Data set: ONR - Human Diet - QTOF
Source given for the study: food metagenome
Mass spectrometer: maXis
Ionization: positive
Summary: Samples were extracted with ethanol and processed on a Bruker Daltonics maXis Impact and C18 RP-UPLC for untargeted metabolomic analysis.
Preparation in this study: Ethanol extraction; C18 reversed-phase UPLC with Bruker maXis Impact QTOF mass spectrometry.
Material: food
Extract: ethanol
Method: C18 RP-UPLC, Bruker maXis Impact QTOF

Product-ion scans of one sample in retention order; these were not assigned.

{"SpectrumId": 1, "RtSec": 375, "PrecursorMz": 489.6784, "mzs": [240.0703, 242.1179, 258.0824, 268.0979, 269.1010, 276.0922, 280.0661, 298.0765, 305.0822, 314.0869, 315.0896, 316.0868, 319.0976, 320.1002, 324.0547, 328.1024, 329.1058, 333.1133, 334.1133, 335.1082, 342.0670, 342.1180, 343.1216, 344.1151, 360.0764, 370.0974, 388.1094, 389.1089, 489.6794], "intensities": [32, 21, 31, 572, 100, 29, 44, 47, 147, 317, 26, 62, 400, 38, 28, 588, 60, 841, 103, 23, 44, 999, 113, 23, 35, 76, 89, 20, 84]}

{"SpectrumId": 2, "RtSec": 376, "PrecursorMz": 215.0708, "mzs": [84.9598, 97.9935, 131.9301, 156.0834, 162.0931, 184.1140, 185.1155, 212.1074, 213.1129], "intensities": [82, 64, 74, 166, 146, 999, 110, 714, 212]}

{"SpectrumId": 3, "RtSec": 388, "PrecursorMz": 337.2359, "mzs": [127.0368, 337.2354], "intensities": [75, 999]}

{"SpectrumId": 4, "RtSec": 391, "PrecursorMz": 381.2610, "mzs": [135.0039, 171.0637, 173.0802, 381.2605], "intensities": [43, 412, 100, 999]}

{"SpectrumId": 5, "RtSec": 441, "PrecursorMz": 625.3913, "mzs": [393.9708, 455.9886, 475.9945, 477.9901, 540.0062, 541.0104, 558.0162, 622.0290, 623.0323], "intensities": [26, 26, 28, 42, 124, 26, 46, 999, 253]}

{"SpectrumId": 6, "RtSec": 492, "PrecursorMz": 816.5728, "mzs": [123.1166, 146.9819, 184.0740, 185.0796, 186.0775, 629.5448, 630.5520, 631.5607, 633.5136, 633.5883, 694.5142, 753.5856, 755.5240, 757.5145, 758.5182, 814.5518], "intensities": [35, 59, 999, 108, 45, 295, 158, 87, 39, 38, 58, 49, 39, 123, 48, 44]}

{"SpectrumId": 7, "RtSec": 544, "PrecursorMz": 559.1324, "mzs": [73.0483, 75.0449, 149.0443, 184.0747, 207.0309, 208.0417, 209.0288, 223.0660, 224.0664, 225.0575, 226.0433, 227.0418, 267.0012, 269.0008, 281.0549, 283.0496, 283.2710, 285.0097, 286.0111, 287.0090, 288.0103, 299.0594, 300.0634, 301.0602, 302.0532, 355.0712, 356.0698, 357.0696, 358.0656, 559.1297], "intensities": [16, 10, 18, 12, 18, 16, 20, 47, 44, 52, 23, 31, 26, 26, 31, 67, 11, 29, 15, 23, 18, 20, 16, 41, 10, 35, 25, 68, 22, 999]}

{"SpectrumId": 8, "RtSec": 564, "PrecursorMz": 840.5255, "mzs": [146.9831, 184.0740, 185.0766, 186.0783, 203.1822, 207.9969, 341.3046, 577.5180, 578.5182, 599.5069, 600.5020, 653.5511, 654.5548, 655.5654, 656.5698, 657.5724, 723.4961, 724.5024, 782.5668, 783.5674, 784.5646, 836.6176, 837.6180, 838.6255, 840.5263], "intensities": [128, 999, 73, 27, 21, 32, 46, 120, 65, 98, 39, 75, 35, 276, 112, 37, 126, 62, 349, 137, 46, 51, 72, 25, 30]}

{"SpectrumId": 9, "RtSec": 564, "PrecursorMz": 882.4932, "mzs": [86.0958, 104.1076, 133.1053, 146.9819, 203.1806, 283.0202, 289.9931, 303.9882, 305.9810, 306.9814, 307.9875, 341.3057, 342.3019, 396.3221, 478.3255, 599.4977, 627.5353, 628.5460, 757.5287, 782.5510, 840.5210, 880.4935, 882.4916], "intensities": [41, 73, 65, 55, 87, 185, 31, 47, 999, 183, 41, 338, 59, 32, 48, 41, 771, 103, 52, 31, 31, 34, 466]}

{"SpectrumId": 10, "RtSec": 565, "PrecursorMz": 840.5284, "mzs": [86.0971, 146.9822, 184.0741, 185.0775, 262.0469, 341.3085, 577.5165, 578.5180, 579.5366, 599.5005, 600.5029, 653.5494, 654.5609, 655.5630, 656.5656, 723.4938, 724.4954, 782.5670, 783.5616, 784.5712, 836.6373, 837.6216, 838.6116, 840.5312], "intensities": [26, 169, 999, 94, 28, 23, 103, 42, 22, 106, 43, 71, 37, 221, 111, 145, 71, 312, 169, 49, 23, 45, 26, 55]}

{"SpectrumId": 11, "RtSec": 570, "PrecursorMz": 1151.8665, "mzs": [104.1085, 146.9835, 184.0739, 185.0762, 198.0883, 478.3304, 570.5332, 577.5257, 578.5226, 599.5015, 600.5112, 723.4965, 724.4838, 753.5850, 754.5837, 756.5525, 757.5618, 758.5626, 760.5850, 761.5903, 762.5864, 766.5824, 768.5865, 782.5662, 783.5707, 784.5714, 785.5735, 790.5671, 792.5749], "intensities": [21, 135, 999, 72, 20, 23, 28, 28, 47, 130, 56, 215, 68, 68, 44, 58, 28, 27, 305, 113, 30, 59, 27, 658, 433, 48, 22, 29, 20]}

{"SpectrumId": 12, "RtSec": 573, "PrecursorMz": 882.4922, "mzs": [184.0720, 203.1804, 246.9196, 269.2263, 283.0192, 303.9850, 305.9812, 306.9823, 307.9772, 341.3068, 577.5193, 627.5342, 628.5434, 782.5685, 880.4866, 882.4903], "intensities": [33, 35, 20, 25, 59, 31, 999, 130, 40, 136, 34, 248, 44, 29, 22, 364]}

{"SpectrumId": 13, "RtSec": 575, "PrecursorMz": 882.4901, "mzs": [104.1071, 184.0711, 269.2278, 283.0184, 289.9865, 303.9868, 305.9808, 306.9814, 307.9802, 341.3028, 578.5224, 603.5408, 627.5331, 628.5394, 783.5718, 882.4941], "intensities": [20, 27, 27, 89, 28, 39, 999, 168, 48, 48, 23, 40, 142, 41, 21, 382]}

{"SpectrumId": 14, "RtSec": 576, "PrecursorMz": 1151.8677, "mzs": [86.0969, 146.9813, 184.0739, 185.0759, 577.5264, 599.5041, 600.5077, 697.5011, 723.4952, 724.4919, 753.5872, 754.5842, 756.5446, 757.5564, 760.5865, 761.5883, 762.5886, 766.5582, 767.5792, 782.5659, 783.5704, 784.5791, 785.5693], "intensities": [40, 166, 999, 29, 42, 156, 48, 20, 149, 81, 30, 29, 49, 22, 306, 124, 28, 23, 40, 573, 256, 64, 27]}

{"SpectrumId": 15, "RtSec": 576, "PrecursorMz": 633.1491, "mzs": [73.0464, 74.0491, 149.0461, 207.0320, 223.0644, 224.0663, 225.0602, 226.0630, 227.0422, 267.0010, 268.0007, 268.9979, 281.0529, 282.0508, 283.0489, 285.0078, 286.0142, 287.0075, 299.0667, 300.0636, 301.0586, 302.0636, 341.0204, 342.0163, 343.0138, 355.0680, 356.0726, 357.0698, 358.0692, 359.0687, 361.0247, 371.1022, 372.1030, 373.0987, 431.0939, 633.1490], "intensities": [11, 10, 12, 21, 63, 30, 52, 24, 18, 28, 18, 37, 18, 16, 41, 36, 15, 42, 43, 12, 57, 11, 12, 18, 24, 73, 78, 150, 46, 34, 24, 20, 19, 18, 21, 999]}

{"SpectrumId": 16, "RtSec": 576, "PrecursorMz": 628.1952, "mzs": [73.0474, 147.0661, 149.0463, 167.0564, 207.0333, 223.0648, 224.0641, 225.0448, 226.0458, 267.0005, 268.0011, 268.9956, 281.0518, 282.0509, 283.0472, 285.0108, 286.0095, 287.0106, 297.0841, 299.0628, 300.0645, 301.0597, 341.0189, 342.0182, 343.0140, 355.0700, 356.0698, 357.0692, 359.0281, 360.0323, 371.1006, 372.1012, 373.0901, 429.0871, 430.0895, 445.1211], "intensities": [93, 29, 68, 35, 103, 537, 86, 170, 31, 239, 75, 35, 266, 78, 40, 292, 88, 34, 76, 311, 82, 51, 168, 39, 28, 999, 436, 211, 191, 56, 198, 73, 45, 92, 40, 29]}

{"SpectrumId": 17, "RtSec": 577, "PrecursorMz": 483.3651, "mzs": [228.2266, 255.2338, 283.2658, 483.3657], "intensities": [43, 30, 44, 999]}

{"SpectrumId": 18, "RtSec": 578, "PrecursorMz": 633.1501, "mzs": [73.0478, 149.0458, 184.0724, 207.0317, 223.0661, 224.0605, 225.0614, 227.0388, 267.0041, 268.0008, 268.9958, 281.0504, 282.0472, 283.0497, 283.2649, 285.0133, 286.0065, 287.0103, 297.0724, 299.0612, 300.0740, 301.0586, 311.2962, 342.0173, 343.0216, 355.0695, 356.0717, 357.0689, 358.0696, 359.0287, 361.0300, 373.0939, 631.4670, 633.1498], "intensities": [26, 33, 24, 24, 101, 50, 75, 28, 51, 25, 23, 51, 23, 52, 22, 67, 30, 39, 19, 53, 24, 47, 31, 21, 26, 96, 76, 182, 42, 39, 32, 39, 22, 999]}

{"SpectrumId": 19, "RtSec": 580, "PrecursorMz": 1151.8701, "mzs": [104.1079, 146.9818, 184.0735, 185.0764, 577.5245, 578.5159, 599.5003, 600.5087, 723.4998, 724.4850, 753.5844, 754.5804, 756.5472, 757.5240, 757.5595, 760.5865, 761.5930, 762.5927, 766.5767, 782.5665, 783.5656, 784.5792, 808.5917], "intensities": [31, 115, 999, 43, 55, 31, 156, 35, 253, 36, 47, 30, 66, 29, 40, 354, 180, 78, 27, 732, 390, 59, 25]}

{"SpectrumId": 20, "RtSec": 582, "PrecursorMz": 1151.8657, "mzs": [86.0965, 146.9820, 184.0732, 185.0777, 198.0901, 305.9799, 478.3339, 551.4993, 577.5164, 578.5392, 599.4999, 600.5069, 695.5355, 723.4909, 724.4974, 734.5820, 753.5766, 756.5509, 757.5471, 760.5834, 761.5898, 762.5901, 766.5733, 782.4619, 782.5667, 783.5744, 784.5711, 816.5927], "intensities": [42, 102, 999, 91, 24, 35, 28, 22, 46, 22, 119, 55, 26, 181, 69, 21, 29, 108, 37, 318, 167, 45, 42, 23, 665, 353, 124, 26]}

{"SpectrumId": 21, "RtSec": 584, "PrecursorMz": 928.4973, "mzs": [86.0952, 146.9803, 184.0742, 286.9937, 305.9805, 599.5120, 723.4959, 724.5056, 756.5549, 757.5632, 760.5881, 761.5898, 762.5801, 782.5656, 783.5665, 784.5616, 790.5566, 792.4777, 808.5712, 882.4890, 883.4926], "intensities": [32, 46, 999, 82, 111, 33, 38, 70, 39, 44, 311, 165, 24, 178, 77, 33, 25, 26, 29, 90, 45]}

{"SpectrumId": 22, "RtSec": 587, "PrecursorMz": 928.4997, "mzs": [146.9814, 184.0737, 185.0772, 286.9911, 305.9835, 325.0026, 577.5209, 599.5098, 600.5024, 723.4901, 724.4933, 757.5399, 760.5858, 761.5892, 762.5855, 782.5643, 783.5724, 784.5756, 790.5370, 882.5018, 883.5037, 884.5058], "intensities": [67, 999, 70, 39, 116, 28, 37, 23, 29, 42, 44, 30, 271, 149, 41, 143, 82, 41, 21, 67, 40, 22]}

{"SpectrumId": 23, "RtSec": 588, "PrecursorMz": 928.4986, "mzs": [146.9822, 184.0742, 286.9921, 305.9825, 306.9768, 577.5203, 599.5031, 723.4859, 724.4877, 757.5480, 760.5863, 761.5840, 762.5866, 782.5677, 783.5769, 784.5698, 882.5004, 883.5091], "intensities": [87, 999, 42, 113, 31, 40, 25, 67, 39, 23, 375, 108, 46, 156, 85, 36, 72, 39]}

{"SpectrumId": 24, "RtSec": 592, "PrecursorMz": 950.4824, "mzs": [86.0953, 146.9832, 184.0737, 577.5220, 599.4999, 600.5101, 603.5444, 605.5612, 723.4940, 724.4926, 749.5026, 756.5541, 782.5676, 783.5691, 784.5731, 786.5889, 808.5892, 809.5922, 810.6032], "intensities": [88, 303, 238, 151, 152, 111, 52, 44, 412, 169, 70, 59, 999, 579, 87, 44, 105, 56, 46]}

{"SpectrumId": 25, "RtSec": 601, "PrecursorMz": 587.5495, "mzs": [184.0730, 587.5490], "intensities": [20, 999]}

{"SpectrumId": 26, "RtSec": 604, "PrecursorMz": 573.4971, "mzs": [97.1023, 571.4254, 573.4954], "intensities": [20, 36, 999]}

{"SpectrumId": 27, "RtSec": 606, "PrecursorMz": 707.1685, "mzs": [73.0478, 184.0732, 208.0318, 223.0638, 224.0646, 225.0562, 266.9977, 268.9961, 281.0540, 282.0526, 283.0508, 284.0484, 285.0118, 287.0092, 297.0847, 299.0613, 300.0659, 301.0620, 341.0172, 342.0172, 343.0168, 355.0705, 356.0711, 357.0680, 358.0676, 359.0285, 360.0286, 361.0276, 371.1003, 372.1021, 373.1006, 430.0878, 431.0893, 432.0884, 447.1211, 707.1677], "intensities": [18, 29, 12, 74, 26, 29, 16, 22, 25, 22, 38, 14, 32, 27, 18, 44, 26, 31, 27, 23, 53, 92, 87, 158, 29, 52, 27, 47, 27, 26, 31, 15, 28, 22, 16, 999]}

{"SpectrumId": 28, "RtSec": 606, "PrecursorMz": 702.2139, "mzs": [73.0474, 147.0660, 149.0451, 167.0555, 184.0745, 207.0326, 223.0633, 224.0653, 225.0436, 266.9997, 268.0012, 281.0519, 282.0525, 285.0104, 286.0107, 297.0832, 299.0623, 300.0622, 339.2889, 341.0179, 342.0188, 343.0129, 355.0705, 356.0704, 357.0674, 358.0674, 359.0296, 360.0294, 361.0275, 371.1018, 372.1028, 373.0942, 429.0889, 430.0927, 431.0868, 445.1209], "intensities": [69, 38, 69, 46, 40, 71, 350, 71, 131, 169, 43, 283, 52, 224, 49, 95, 324, 56, 38, 231, 72, 40, 999, 326, 216, 51, 239, 79, 56, 203, 63, 56, 258, 82, 59, 54]}

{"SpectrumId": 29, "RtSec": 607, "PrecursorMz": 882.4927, "mzs": [104.1078, 283.0201, 289.9872, 303.9868, 305.9819, 306.9838, 307.9835, 341.3062, 603.5346, 627.5346, 628.5446, 880.4896, 882.4905], "intensities": [39, 130, 22, 62, 999, 133, 64, 55, 32, 119, 20, 46, 454]}

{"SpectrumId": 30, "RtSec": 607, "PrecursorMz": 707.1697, "mzs": [73.0461, 149.0472, 167.0588, 184.0734, 223.0643, 224.0679, 225.0414, 225.0638, 268.9972, 281.0541, 282.0526, 283.0520, 285.0113, 287.0055, 298.0865, 299.0589, 300.0622, 301.0598, 340.2928, 342.0151, 343.0205, 355.0705, 356.0728, 357.0681, 358.0679, 359.0264, 360.0282, 361.0280, 362.0231, 371.1058, 373.0992, 429.0914, 430.0933, 431.0863, 705.4909, 707.1681], "intensities": [24, 24, 28, 94, 73, 45, 28, 37, 40, 32, 28, 38, 84, 22, 22, 42, 33, 54, 26, 30, 43, 130, 141, 157, 49, 31, 36, 38, 21, 30, 57, 34, 39, 39, 26, 999]}

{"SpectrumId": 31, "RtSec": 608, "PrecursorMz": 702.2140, "mzs": [73.0471, 149.0447, 184.0735, 207.0329, 223.0630, 224.0666, 225.0430, 267.0014, 279.2683, 281.0516, 282.0499, 285.0082, 286.0156, 299.0614, 300.0600, 339.2889, 340.2921, 341.0160, 342.0180, 343.0151, 355.0700, 356.0723, 357.0704, 358.0670, 359.0285, 360.0278, 364.2578, 371.1022, 372.1036, 373.1042, 429.0900, 430.0913, 431.0911, 445.1132, 601.5068, 603.5406], "intensities": [56, 131, 180, 79, 405, 97, 197, 130, 105, 229, 105, 257, 72, 273, 60, 313, 56, 326, 90, 52, 999, 310, 220, 44, 279, 67, 64, 166, 127, 71, 214, 94, 55, 59, 46, 48]}

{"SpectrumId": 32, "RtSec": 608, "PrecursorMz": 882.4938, "mzs": [104.1074, 184.0740, 283.0198, 289.9844, 303.9870, 305.9807, 306.9818, 307.9824, 341.3039, 603.5336, 627.5361, 628.5381, 880.4990, 882.4913], "intensities": [40, 26, 133, 23, 56, 999, 137, 45, 36, 23, 104, 21, 21, 425]}

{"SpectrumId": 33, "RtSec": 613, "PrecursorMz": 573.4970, "mzs": [571.4155, 571.4781, 573.4962], "intensities": [108, 73, 999]}

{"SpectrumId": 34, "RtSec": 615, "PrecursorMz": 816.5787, "mzs": [146.9829, 184.0741, 185.0763, 629.5499, 630.5535, 631.5600, 632.5743, 757.5211, 813.5819, 814.6270, 816.5893], "intensities": [26, 999, 82, 251, 109, 29, 26, 37, 26, 52, 35]}

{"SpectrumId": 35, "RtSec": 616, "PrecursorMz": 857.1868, "mzs": [184.0730, 208.0011, 281.9830, 283.0228, 283.9991, 295.9770, 305.9792, 306.9803, 355.0708, 357.0686, 429.0900, 431.0909, 478.3236, 504.3509, 577.5165, 578.5251, 854.6551, 857.1863], "intensities": [582, 69, 85, 204, 154, 82, 552, 167, 104, 53, 57, 110, 55, 64, 112, 91, 66, 999]}

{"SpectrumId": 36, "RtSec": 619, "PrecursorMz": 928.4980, "mzs": [146.9807, 184.0738, 185.0760, 305.9818, 306.9812, 599.4948, 723.4864, 724.5088, 757.5427, 760.5847, 761.5897, 762.5950, 782.5691, 783.5715, 784.5847, 882.4890, 883.4988], "intensities": [29, 999, 53, 81, 30, 39, 61, 36, 22, 360, 194, 35, 102, 74, 25, 65, 37]}

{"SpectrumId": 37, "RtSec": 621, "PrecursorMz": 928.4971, "mzs": [86.0974, 146.9824, 184.0738, 185.0758, 286.9892, 305.9821, 307.9877, 324.9996, 577.5261, 599.5038, 723.4885, 760.5884, 761.5829, 762.5921, 782.5695, 783.5745, 786.5178, 882.4946, 883.5012, 925.7927], "intensities": [23, 58, 999, 70, 23, 153, 29, 28, 20, 31, 42, 282, 157, 34, 124, 50, 20, 68, 63, 21]}

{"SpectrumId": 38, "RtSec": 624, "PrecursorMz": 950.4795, "mzs": [86.0973, 146.9830, 184.0734, 305.9793, 577.5226, 599.4987, 600.5023, 605.5544, 625.5128, 626.5214, 723.4899, 724.5047, 749.5028, 782.5654, 783.5673, 784.5768, 785.6017, 786.6046, 808.5809, 809.5933, 810.5985], "intensities": [44, 375, 285, 94, 77, 231, 100, 89, 48, 66, 316, 70, 48, 999, 600, 109, 45, 172, 229, 83, 55]}

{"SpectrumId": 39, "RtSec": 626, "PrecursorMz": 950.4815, "mzs": [146.9812, 184.0753, 577.5170, 578.5178, 599.5045, 600.5076, 723.4868, 724.5054, 782.5694, 783.5660, 784.5872, 786.5964, 808.5818, 809.5825, 811.5996], "intensities": [296, 437, 74, 58, 244, 71, 305, 115, 999, 367, 97, 79, 335, 125, 53]}

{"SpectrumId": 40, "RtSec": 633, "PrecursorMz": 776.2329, "mzs": [73.0483, 146.9830, 147.0644, 149.0454, 167.0551, 184.0737, 223.0640, 224.0656, 225.0445, 267.0002, 281.0527, 282.0523, 285.0103, 286.0084, 297.0831, 299.0625, 300.0646, 301.0608, 341.0198, 342.0198, 343.0155, 355.0705, 356.0732, 357.0694, 359.0290, 360.0337, 361.0274, 371.1015, 372.1019, 373.1005, 415.0371, 429.0896, 430.0910, 431.0902, 445.1210, 632.5715], "intensities": [40, 44, 48, 86, 36, 395, 251, 54, 79, 93, 235, 53, 150, 36, 116, 270, 80, 55, 190, 64, 53, 999, 272, 160, 205, 59, 39, 312, 127, 81, 46, 196, 97, 68, 78, 50]}
